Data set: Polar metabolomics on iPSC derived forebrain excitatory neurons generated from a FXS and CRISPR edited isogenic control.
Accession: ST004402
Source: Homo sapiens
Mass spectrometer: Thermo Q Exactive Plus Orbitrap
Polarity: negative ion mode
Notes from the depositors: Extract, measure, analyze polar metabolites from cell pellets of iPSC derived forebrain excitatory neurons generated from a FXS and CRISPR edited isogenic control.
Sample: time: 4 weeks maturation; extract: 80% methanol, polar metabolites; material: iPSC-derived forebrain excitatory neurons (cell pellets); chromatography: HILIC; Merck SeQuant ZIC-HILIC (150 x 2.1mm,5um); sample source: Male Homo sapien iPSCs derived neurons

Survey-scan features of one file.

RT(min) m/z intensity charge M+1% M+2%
9.06 207.955 5.2e4 - - -
9.09 337.079 9.2e4 - - -
9.09 520.145 5.1e4 - - -
9.09 158.081 4.3e4 - - -
9.09 287.050 2.5e5 1 9 -
9.11 205.960 1.1e5 - - -
9.11 334.126 4.8e4 1 24 -
9.11 123.901 3.9e4 - - -
9.11 156.066 3.8e4 - - -
9.14 154.011 1.5e5 - - -
9.14 97.003 4.7e4 - - -
9.16 96.055 1.1e5 - - -
9.16 203.057 6.5e4 - - -
9.16 126.019 3.4e4 - - -
9.18 94.003 1.3e5 - - -
9.18 199.062 1.1e5 - - -
9.18 182.047 9.9e4 - - -
9.18 185.046 9.8e4 - - -
9.18 118.003 9.3e4 - - -
9.18 177.040 8.9e4 - - -
9.18 79.029 8.5e4 - - -
9.18 135.019 8.0e4 - - -
9.18 223.073 7.5e4 - - -
9.18 232.084 7.1e4 - - -
9.18 180.077 6.5e4 - - -
9.18 215.093 6.3e4 - - -
9.18 212.057 5.9e4 - - -
9.18 164.065 5.6e4 - - -
9.18 190.062 5.6e4 - - -
9.18 219.088 5.4e4 - - -
9.18 119.035 5.3e4 - - -
9.18 187.073 5.0e4 - - -
9.18 164.057 4.9e4 - - -
9.18 246.100 4.8e4 - - -
9.18 119.043 4.7e4 - - -
9.18 149.054 4.7e4 - - -
9.18 136.014 4.6e4 - - -
9.18 201.089 4.6e4 - - -
9.18 196.072 4.4e4 - - -
9.18 195.067 4.4e4 - - -
9.18 226.109 4.4e4 - - -
9.18 239.068 4.4e4 - - -
9.18 279.100 3.7e4 - - -
9.18 259.095 3.7e4 - - -
9.18 141.030 3.6e4 - - -
9.18 229.072 3.4e4 - - -
9.18 221.067 3.3e4 - - -
9.18 153.066 3.3e4 - - -
9.18 72.992 3.3e4 - - -
9.18 227.093 3.3e4 - - -
9.21 218.068 5.6e4 - - -
9.23 487.101 1.5e5 1 16 -
9.23 195.050 7.1e4 - - -
9.23 429.059 6.2e4 - - -
9.23 176.045 3.6e4 - - -
9.24 415.077 4.2e4 - - -
9.26 428.027 1.2e5 - - -
9.26 278.088 6.1e4 1 7 -
9.26 118.021 3.9e4 - - -
9.30 73.028 1.6e5 - - -
9.30 203.067 1.2e5 - - -
9.30 243.100 8.9e4 1 6 -
9.30 233.078 7.8e4 - - -
9.30 103.039 7.4e4 - - -
9.30 232.010 7.2e4 - - -
9.30 302.534 5.8e4 2 26 -
9.30 108.032 5.1e4 - - -
9.30 249.150 3.9e4 - - -
9.30 94.971 3.4e4 - - -
9.33 74.992 1.0e5 - - -
9.33 246.968 4.0e4 - - -
9.33 163.024 3.6e4 - - -
9.33 115.050 3.4e4 - - -
9.33 613.141 7.1e4 1 22 8
9.35 168.990 1.1e5 - - -
9.35 76.003 7.8e4 - - -
9.35 176.045 4.6e4 - - -
9.35 258.039 4.4e4 - - -
9.35 130.022 4.2e4 - - -
9.35 167.107 3.7e4 - - -
9.35 77.968 3.5e4 - - -
9.38 99.007 1.1e5 - - -
9.38 308.099 6.6e4 1 10 -
9.38 628.058 5.8e4 1 18 -
9.38 180.957 3.4e4 - - -
9.40 144.066 4.5e4 - - -
9.40 211.097 4.4e4 - - -
9.40 228.932 4.1e4 - - -
9.42 158.046 2.1e5 - - -
9.42 116.024 2.1e5 - - -
9.42 164.046 1.6e5 - - -
9.42 213.089 1.6e5 - - -
9.42 183.067 1.5e5 - - -
9.42 150.030 1.5e5 - - -
9.42 123.019 1.4e5 - - -
9.42 111.008 1.4e5 - - -
9.42 174.066 1.4e5 - - -
9.42 152.046 1.4e5 - - -
9.42 135.055 1.4e5 - - -
9.42 134.071 1.3e5 - - -
9.42 191.057 1.3e5 - - -
9.42 120.019 1.3e5 - - -
9.42 178.061 1.3e5 - - -
9.42 200.057 1.2e5 - - -
9.42 162.078 1.2e5 - - -
9.42 146.054 1.2e5 - - -
9.42 159.030 1.2e5 - - -
9.42 191.093 1.1e5 - - -
9.42 155.035 1.1e5 - - -
9.42 169.051 1.1e5 - - -
9.42 156.056 1.1e5 - - -
9.42 116.927 1.1e5 - - -
9.42 142.040 1.1e5 - - -
9.42 205.073 1.0e5 - - -
9.42 193.072 9.5e4 - - -
9.42 176.046 9.4e4 - - -
9.42 104.024 9.3e4 - - -
9.42 158.071 9.2e4 - - -
9.42 176.057 8.7e4 - - -
9.42 199.073 8.6e4 - - -
9.42 172.051 8.5e4 - - -
9.42 226.073 8.5e4 - - -
9.42 143.035 8.5e4 - - -
9.42 151.050 8.5e4 - - -
9.42 213.078 8.3e4 - - -
9.42 162.030 8.3e4 - - -
9.42 155.065 7.6e4 - - -
9.42 151.062 7.5e4 - - -
9.42 176.082 7.0e4 - - -
9.42 217.073 6.7e4 - - -
9.42 165.091 6.7e4 - - -
9.42 93.045 6.7e4 - - -
9.42 170.046 6.7e4 - - -
9.42 188.093 6.5e4 - - -
9.42 116.034 6.5e4 - - -
9.42 162.959 6.3e4 - - -
9.42 126.030 6.1e4 - - -
9.42 123.030 6.0e4 - - -
9.42 147.055 5.9e4 - - -
9.42 201.089 5.8e4 - - -
9.42 153.030 5.8e4 - - -
9.42 189.041 5.8e4 - - -
9.42 219.088 5.6e4 - - -
9.42 117.045 5.5e4 - - -
9.42 218.068 5.4e4 - - -
9.42 190.062 5.2e4 - - -
9.42 218.104 5.1e4 - - -
9.42 83.012 5.1e4 - - -
9.42 197.083 5.0e4 - - -
9.42 220.084 5.0e4 - - -
9.42 197.057 4.7e4 - - -
9.42 97.003 4.5e4 - - -
9.42 92.032 4.4e4 - - -
9.42 149.035 4.3e4 - - -
9.42 90.932 4.2e4 - - -
9.42 231.100 4.1e4 - - -
9.42 110.071 4.0e4 - - -
9.42 186.067 3.9e4 - - -
9.42 217.084 3.8e4 - - -
9.42 181.051 3.7e4 - - -
9.42 100.003 3.6e4 - - -
9.42 273.111 3.4e4 - - -
9.42 141.066 3.4e4 - - -
9.43 258.100 3.4e4 - - -
9.45 172.957 2.4e5 - - -
9.45 154.946 8.1e4 - - -
9.45 172.070 6.3e4 - - -
9.45 167.057 4.4e4 - - -
9.47 165.040 8.4e4 - - -
9.47 156.942 6.2e4 - - -
9.47 194.905 5.1e4 - - -
9.47 173.008 5.0e4 - - -
9.47 122.975 3.6e4 - - -
9.50 94.003 1.4e5 - - -
9.50 98.035 6.8e4 - - -
9.50 94.040 6.5e4 - - -
9.50 278.013 5.2e4 - - -
9.50 231.088 4.0e4 - - -
9.52 145.013 1.5e5 - - -
9.52 229.083 1.2e5 1 5 -
9.52 409.060 7.1e4 1 14 -
9.52 193.024 5.4e4 - - -
9.52 201.986 5.0e4 - - -
9.55 275.125 6.8e4 1 9 -
9.55 290.100 4.4e4 - - -
9.55 351.100 4.3e4 - - -
9.55 321.094 4.2e4 - - -
9.55 295.967 3.8e4 - - -
9.55 356.037 1.1e5 1 9 -
9.55 323.078 4.9e4 - - -
9.57 217.989 9.6e4 - - -
9.57 161.993 6.4e4 - - -
9.57 466.015 5.7e4 - - -
9.57 340.998 4.7e4 - - -
9.57 132.867 4.3e4 - - -
9.57 95.013 4.0e4 - - -
9.57 297.009 3.8e4 - - -
9.57 260.089 3.3e4 - - -
9.57 444.033 8.8e4 - - -
9.59 167.996 2.3e5 - - -
